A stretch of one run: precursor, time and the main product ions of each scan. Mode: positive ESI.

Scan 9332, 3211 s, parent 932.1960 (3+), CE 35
1982.7213; 27 | 1961.9182; 33 | 1949.9054; 9 | 1283.3392; 74 |
1178.7642; 10 | 1178.0182; 42 | 1152.7059; 7 | 1151.7317; 8 |
1094.7302; 9 | 1027.8054; 27 | 1026.9945; 14 | 898.7360; 10 |
893.5035; 100 | 855.8782; 12 | 851.4919; 10 | 822.5898; 19 |
766.0322; 8 | 742.4094; 13

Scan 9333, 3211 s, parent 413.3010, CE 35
395.3279; 100 | 377.2892; 46 | 359.2974; 31 | 229.0909; 38 |
213.2424; 2 | 211.1496; 75 | 182.1346; 11

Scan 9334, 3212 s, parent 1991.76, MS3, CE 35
1971.1648; 46 | 1966.5562; 37 | 1964.0891; 6 | 1960.6475; 8 |
1953.8411; 6 | 1946.8569; 8 | 1939.8513; 11 | 1938.9719; 19 |
1929.0850; 12 | 1925.3855; 71 | 1923.8274; 16 | 1919.4270; 100 |
1913.1526; 5 | 1910.4602; 8 | 1901.8994; 6 | 1899.8540; 9 |
1886.7336; 14 | 1873.9993; 26

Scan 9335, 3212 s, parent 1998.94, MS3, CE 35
1993.2825; 10 | 1990.6018; 8 | 1987.0479; 33 | 1982.5046; 38 |
1981.0640; 17 | 1979.3579; 9 | 1977.0798; 19 | 1974.7695; 13 |
1958.3538; 23 | 1955.7148; 6 | 1953.8481; 11 | 1952.6067; 100 |
1944.4456; 14 | 1923.8955; 10 | 1904.2126; 11 | 1891.3728; 6 |
1883.9155; 11 | 1848.4236; 25

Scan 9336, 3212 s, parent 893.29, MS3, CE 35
864.4361; 27 | 855.3922; 100 | 850.8119; 85 | 817.9382; 82 |
796.1113; 65 | 785.6736; 31 | 766.0082; 41 | 688.0533; 33 |
671.3402; 41 | 667.8102; 46 | 625.7155; 21 | 534.3363; 20 |
517.9069; 51 | 512.4110; 45 | 509.9849; 22 | 489.4237; 35 |
461.5063; 31 | 398.9778; 80

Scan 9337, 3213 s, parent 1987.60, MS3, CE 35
1985.9199; 9 | 1984.4500; 15 | 1979.1172; 23 | 1978.0281; 6 |
1976.1423; 4 | 1974.5996; 16 | 1973.2019; 16 | 1971.9431; 6 |
1970.1409; 4 | 1968.7639; 8 | 1968.0337; 100 | 1947.5667; 7 |
1940.4155; 5 | 1935.8372; 6 | 1932.3965; 3 | 1926.6575; 3 |
1882.8877; 4 | 1821.2896; 3

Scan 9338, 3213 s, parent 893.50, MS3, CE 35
864.4476; 18 | 858.8135; 25 | 855.8834; 100 | 844.6097; 46 |
837.1305; 43 | 824.5876; 37 | 818.6627; 49 | 813.8088; 53 |
757.3086; 24 | 738.5013; 30 | 720.5504; 19 | 672.7162; 34 |
670.6860; 25 | 668.5034; 58 | 602.3686; 24 | 580.8199; 43 |
517.6926; 41 | 489.2235; 33

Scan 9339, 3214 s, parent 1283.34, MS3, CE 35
1269.8823; 61 | 1230.8115; 30 | 1223.1332; 25 | 1217.7090; 100 |
1212.3271; 58 | 1204.4417; 73 | 1203.7555; 28 | 1197.7542; 26 |
1185.1870; 88 | 1183.6381; 77 | 1162.1292; 63 | 1150.0300; 42 |
1081.2603; 51 | 1074.3065; 36 | 1072.9438; 65 | 1020.6915; 49 |
893.7473; 30 | 557.4690; 25

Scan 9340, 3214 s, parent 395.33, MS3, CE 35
379.3289; 3 | 378.3260; 2 | 377.3593; 100 | 359.3677; 63 |
348.3984; 3 | 332.1268; 2 | 277.4389; 3 | 229.1104; 6 |
211.0581; 16 | 181.9837; 4

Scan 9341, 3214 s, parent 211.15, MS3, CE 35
194.1619; 4 | 183.2730; 4 | 182.1117; 100 | 142.0798; 6 |
122.1682; 3 | 114.0187; 4 | 69.8946; 11

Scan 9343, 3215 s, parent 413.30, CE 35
395.2165; 100 | 377.2690; 46 | 359.3615; 27 | 229.1422; 34 |
211.1366; 60 | 182.1197; 9

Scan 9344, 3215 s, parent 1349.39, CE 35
1332.5332; 25 | 1300.9331; 45 | 1283.7424; 26 | 1282.4395; 29 |
1245.0464; 48 | 1244.4091; 81 | 1242.3734; 100 | 1236.3604; 38 |
1235.4705; 29 | 1225.7986; 41 | 1211.7197; 28 | 1178.6614; 62 |
1172.2686; 50 | 1124.7087; 41 | 1086.7855; 34 | 1004.6833; 26 |
914.9375; 47 | 716.4452; 33

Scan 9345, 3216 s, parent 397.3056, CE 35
382.4636; 33 | 381.3154; 100 | 364.3394; 11 | 363.2896; 47 |
275.1946; 6 | 257.2450; 5 | 245.2294; 17 | 227.2542; 4

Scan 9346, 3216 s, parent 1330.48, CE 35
1312.3655; 100 | 1311.5724; 26 | 1303.1931; 49 | 1296.1095; 21 |
1272.7854; 16 | 1263.1372; 46 | 1260.6130; 46 | 1247.9524; 33 |
918.4587; 47 | 811.0759; 14 | 579.3519; 12

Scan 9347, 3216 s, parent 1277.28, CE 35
1259.3888; 23 | 1258.5281; 100 | 1236.7397; 23 | 1214.7837; 17 |
1200.4771; 16 | 1173.7705; 19 | 1148.4878; 33 | 1137.9496; 41 |
1099.4222; 29 | 1077.4661; 28 | 1066.2921; 61 | 937.9414; 22 |
765.3431; 30 | 709.3222; 6 | 638.1437; 20 | 545.6136; 38

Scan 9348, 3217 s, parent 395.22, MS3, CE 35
378.1010; 4 | 377.2890; 100 | 359.3297; 69 | 330.2169; 4 |
229.0769; 9 | 218.3332; 2 | 211.1633; 11 | 184.1580; 3

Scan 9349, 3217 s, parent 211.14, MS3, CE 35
194.0514; 7 | 193.0542; 8 | 183.0826; 9 | 182.1283; 100 |
142.0127; 5 | 140.8692; 3 | 114.1666; 8 | 69.9258; 2

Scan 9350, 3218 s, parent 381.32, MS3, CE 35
364.3411; 60 | 363.3062; 100 | 361.5158; 7 | 350.3362; 4 |
346.2770; 9 | 334.8647; 5 | 328.1816; 2 | 292.1969; 3 |
281.4456; 2 | 269.2655; 8 | 265.2666; 5 | 255.3062; 3 |
228.0827; 5 | 222.2191; 3 | 182.0976; 3 | 149.1321; 2

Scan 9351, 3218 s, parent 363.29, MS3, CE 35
346.3666; 100 | 345.2062; 10 | 335.2769; 10 | 328.3883; 35 |
322.3557; 7 | 266.2715; 25 | 265.0851; 12 | 264.1184; 35 |
262.2145; 28 | 257.0683; 26 | 256.1863; 11 | 246.3821; 8 |
243.6213; 18 | 229.1984; 9 | 215.2646; 28 | 210.2628; 9 |
180.2797; 15 | 168.6476; 14

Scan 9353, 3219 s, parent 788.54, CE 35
770.3012; 13 | 766.2733; 23 | 755.4604; 17 | 744.5473; 7 |
738.7352; 8 | 692.9963; 10 | 690.6933; 3 | 631.3195; 2 |
606.1795; 3 | 603.5896; 100 | 535.7854; 3 | 507.3427; 3 |
484.1929; 3 | 429.4102; 5 | 410.0338; 6 | 381.2648; 3 |
243.7273; 5 | 216.9029; 2

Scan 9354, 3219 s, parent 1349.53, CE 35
1332.7900; 17 | 1322.1639; 23 | 1320.8137; 64 | 1316.1484; 83 |
1311.5990; 100 | 1310.7689; 13 | 1309.2092; 71 | 1302.3684; 40 |
1295.8440; 14 | 1244.3351; 44 | 1226.3293; 34 | 1203.9961; 57 |
1197.5569; 47 | 1051.8917; 13 | 905.4291; 52 | 724.9525; 37 |
602.0979; 13

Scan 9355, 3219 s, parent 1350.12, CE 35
1333.7250; 40 | 1316.7266; 100 | 1310.0332; 57 | 1305.6155; 40 |
1290.3036; 29 | 1288.6023; 25 | 1287.9438; 43 | 1283.4565; 47 |
1282.3186; 53 | 1280.7400; 67 | 1245.3412; 44 | 1233.6036; 53 |
1190.3040; 37 | 1177.7449; 44 | 1164.1689; 31 | 1106.6641; 33 |
927.2568; 37 | 852.6846; 34

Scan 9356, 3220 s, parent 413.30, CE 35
395.3721; 100 | 394.7031; 4 | 377.2360; 41 | 367.0977; 2 |
359.3479; 19 | 229.0194; 22 | 211.0998; 43 | 182.1144; 9

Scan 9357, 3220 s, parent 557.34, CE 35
539.3963; 100 | 521.4016; 16 | 520.7241; 2 | 503.3672; 20 |
485.2817; 4 | 473.3960; 23 | 461.3680; 3

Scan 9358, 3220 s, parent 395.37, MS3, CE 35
378.3027; 5 | 377.4324; 100 | 359.3813; 68 | 348.2872; 6 |
330.2682; 5 | 283.3092; 4 | 273.2396; 4 | 229.0318; 11 |
227.2028; 4 | 211.0132; 19 | 182.0650; 6 | 152.0043; 3 |
112.8487; 5

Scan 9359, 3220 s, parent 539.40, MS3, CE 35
521.3936; 100 | 503.8199; 7 | 503.2187; 30 | 485.4158; 13 |
473.2559; 59 | 461.2440; 15 | 449.8049; 2 | 443.2823; 10 |
389.5484; 2 | 358.0936; 4 | 330.2743; 2 | 231.2913; 3 |
214.3515; 3 | 196.3285; 3 | 195.1201; 2 | 178.0147; 2

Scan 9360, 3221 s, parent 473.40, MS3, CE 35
455.3987; 100 | 437.4240; 5 | 358.0283; 2 | 346.1932; 3 |
148.0266; 2

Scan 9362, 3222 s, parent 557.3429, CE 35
539.3372; 100 | 521.2955; 20 | 503.3755; 18 | 485.3868; 6 |
473.3794; 27 | 467.2548; 3 | 455.2073; 2

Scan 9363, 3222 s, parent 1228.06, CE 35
1210.8550; 28 | 1195.0215; 77 | 1126.3916; 14 | 1072.6760; 21 |
1064.1641; 34 | 1038.2233; 13 | 1022.6152; 100 | 781.6227; 27 |
363.2020; 27

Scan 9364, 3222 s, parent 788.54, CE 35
771.0640; 7 | 762.7687; 10 | 744.1483; 6 | 681.4523; 3 |
603.6475; 100 | 508.1682; 3 | 504.3622; 3 | 423.4574; 4 |
352.2845; 2

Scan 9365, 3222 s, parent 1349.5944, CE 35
1332.7683; 84 | 1316.0974; 63 | 1304.7982; 40 | 1288.1176; 16 |
1282.0828; 38 | 1277.3875; 35 | 1276.2256; 100 | 1244.7864; 60 |
1178.4730; 9 | 1177.8655; 13 | 1099.7230; 8 | 1092.8118; 8 |
1014.3893; 16 | 996.4807; 12 | 969.7363; 8 | 923.5380; 19 |
808.1628; 16 | 530.5555; 14

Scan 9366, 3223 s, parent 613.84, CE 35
604.7587; 39 | 596.4531; 10 | 582.5618; 43 | 578.1685; 60 |
551.1928; 15 | 531.7929; 100 | 506.3768; 12 | 439.2503; 31 |
415.1030; 21 | 413.4046; 27 | 394.3116; 43 | 386.0319; 44 |
385.3503; 54 | 363.2300; 46 | 357.3810; 88 | 247.0609; 57

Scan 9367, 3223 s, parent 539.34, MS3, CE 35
521.4343; 95 | 503.2811; 89 | 485.4456; 24 | 473.4376; 100 |
461.2930; 12 | 455.2828; 6 | 431.1965; 2 | 395.6165; 2 |
381.8888; 3 | 358.4347; 3

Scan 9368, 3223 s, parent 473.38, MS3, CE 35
455.3942; 100 | 437.2905; 9 | 359.4519; 2 | 358.0706; 2 |
346.2179; 3 | 325.3267; 2 | 148.1573; 4

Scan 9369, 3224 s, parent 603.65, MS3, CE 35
267.2318; 100

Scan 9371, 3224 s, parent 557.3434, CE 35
539.3505; 100 | 521.3182; 18 | 503.4213; 25 | 485.3616; 5 |
473.3492; 33

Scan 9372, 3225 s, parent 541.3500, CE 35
523.3514; 100 | 505.4230; 13 | 487.4513; 17 | 457.4190; 19

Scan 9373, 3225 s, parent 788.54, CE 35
777.4571; 3 | 770.4014; 7 | 716.9400; 8 | 690.4449; 3 |
686.4747; 5 | 634.9617; 3 | 629.3309; 8 | 613.2261; 4 |
603.5712; 100 | 590.2429; 6 | 350.1937; 3

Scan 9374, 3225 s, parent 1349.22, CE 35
1336.5271; 15 | 1325.7300; 25 | 1315.9298; 100 | 1300.2512; 53 |
1283.4247; 30 | 1271.6479; 50 | 1226.1267; 16 | 1221.2872; 39 |
1188.8376; 30 | 1181.5878; 13 | 1117.2075; 50 | 1106.4974; 13 |
1094.8408; 24 | 1070.0770; 35 | 968.5962; 12 | 836.4750; 14 |
834.5974; 34 | 567.6276; 14

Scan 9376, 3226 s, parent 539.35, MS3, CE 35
521.3325; 53 | 503.4608; 91 | 485.3546; 9 | 473.4249; 100 |
455.3505; 5 | 386.0845; 2 | 377.4540; 4

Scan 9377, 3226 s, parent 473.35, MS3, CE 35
455.4637; 100 | 437.3912; 6 | 426.3492; 4 | 358.2668; 6 |
346.3959; 6 | 245.2005; 3 | 208.1792; 2

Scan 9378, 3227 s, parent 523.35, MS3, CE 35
505.3538; 30 | 487.4835; 65 | 469.4435; 12 | 457.4728; 100 |
379.4849; 2

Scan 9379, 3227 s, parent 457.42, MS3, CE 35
439.4036; 100 | 411.3755; 3 | 362.3451; 14 | 344.3181; 14 |
343.2555; 2 | 334.3329; 2 | 329.5378; 3 | 321.6046; 7 |
249.5158; 3 | 225.0289; 2 | 204.0767; 3 | 183.9408; 2 |
171.0765; 3 | 150.0628; 7 | 129.1728; 3

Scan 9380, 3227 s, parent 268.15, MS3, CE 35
252.1829; 7 | 212.0835; 100

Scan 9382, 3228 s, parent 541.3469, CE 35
523.4085; 100 | 505.3018; 13 | 487.3766; 16 | 457.4523; 23

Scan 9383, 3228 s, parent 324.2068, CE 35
268.1212; 100

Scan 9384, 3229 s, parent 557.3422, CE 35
540.4680; 31 | 539.3873; 100 | 522.3842; 5 | 521.3288; 17 |
504.4548; 11 | 503.4228; 26 | 485.3295; 3 | 474.3564; 12 |
473.3820; 32

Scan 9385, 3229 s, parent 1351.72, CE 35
1333.1509; 38 | 1326.9457; 53 | 1322.4966; 31 | 1313.8701; 59 |
1307.6553; 85 | 1303.4290; 23 | 1302.0038; 28 | 1269.1698; 100 |
1255.3772; 34 | 1232.8463; 37 | 1114.7039; 22 | 1086.6147; 22 |
1052.6604; 35 | 976.5448; 18 | 909.9561; 27 | 775.2690; 28 |
415.1365; 20 | 385.2503; 18

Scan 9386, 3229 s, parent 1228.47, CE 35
1211.0715; 100 | 1152.9436; 41 | 1112.8181; 74 | 1097.7297; 41 |
1089.3804; 88 | 1051.3311; 42 | 1020.9565; 91 | 981.8134; 32 |
849.6595; 17 | 749.6479; 15 | 517.5602; 17

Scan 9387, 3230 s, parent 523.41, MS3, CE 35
505.3527; 31 | 487.3856; 72 | 469.5096; 16 | 457.3950; 100 |
445.4531; 3

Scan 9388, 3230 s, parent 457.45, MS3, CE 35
439.3407; 100 | 422.3595; 8 | 421.5896; 2 | 362.4565; 10 |
361.3801; 3 | 344.4145; 8 | 272.0414; 4 | 249.0410; 3 |
245.2474; 5 | 217.1082; 2 | 211.8645; 3 | 187.1001; 3 |
167.2655; 5 | 150.0103; 25 | 139.9546; 4

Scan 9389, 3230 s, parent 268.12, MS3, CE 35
252.1140; 8 | 212.0473; 100

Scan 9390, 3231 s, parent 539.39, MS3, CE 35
521.2355; 25 | 503.4223; 65 | 485.3149; 5 | 473.3609; 100 |
455.7057; 4 | 377.9827; 3 | 359.2505; 3 | 358.2126; 5 |
290.0567; 4 | 214.0361; 3

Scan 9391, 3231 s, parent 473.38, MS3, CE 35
456.3059; 12 | 455.2715; 100 | 437.2404; 13 | 359.3539; 3 |
358.2405; 3 | 346.6670; 3 | 325.3166; 3

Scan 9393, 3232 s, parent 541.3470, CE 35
523.3535; 100 | 505.3964; 11 | 487.4539; 14 | 469.4492; 2 |
457.4332; 18

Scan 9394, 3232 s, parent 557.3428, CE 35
540.3845; 62 | 539.3260; 100 | 522.3595; 11 | 521.2880; 18 |
504.4761; 22 | 503.3835; 20 | 486.2473; 4 | 485.2751; 4 |
474.4744; 19 | 473.4150; 34

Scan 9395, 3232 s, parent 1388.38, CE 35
1371.0371; 17 | 1369.7394; 21 | 1361.7944; 90 | 1359.9924; 59 |
1349.1799; 47 | 1347.5465; 100 | 1324.7722; 28 | 1281.4767; 29 |
1256.5178; 25 | 1018.2119; 5 | 973.2988; 22 | 954.7892; 46 |
924.7180; 14 | 809.4749; 16 | 646.5336; 19

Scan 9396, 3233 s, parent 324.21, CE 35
268.1442; 100 | 212.1693; 2

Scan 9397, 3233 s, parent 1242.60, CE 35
1226.5575; 30 | 1219.2434; 31 | 1213.6509; 14 | 1192.9260; 60 |
1165.5953; 12 | 1161.8839; 52 | 1160.5948; 100 | 1158.6981; 41 |
1145.8776; 13 | 1138.0652; 89 | 1098.2908; 15 | 1034.2534; 21 |
921.8035; 12 | 694.3804; 45 | 588.5306; 54

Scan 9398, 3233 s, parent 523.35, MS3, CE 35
505.3205; 27 | 487.3332; 63 | 469.3933; 16 | 457.3859; 100

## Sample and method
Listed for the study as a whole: food metagenome, blank sample
Acquired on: LTQ-FT (Thermo Fisher Scientific)
Sample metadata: food: Bread; organism: food metagenome
Title: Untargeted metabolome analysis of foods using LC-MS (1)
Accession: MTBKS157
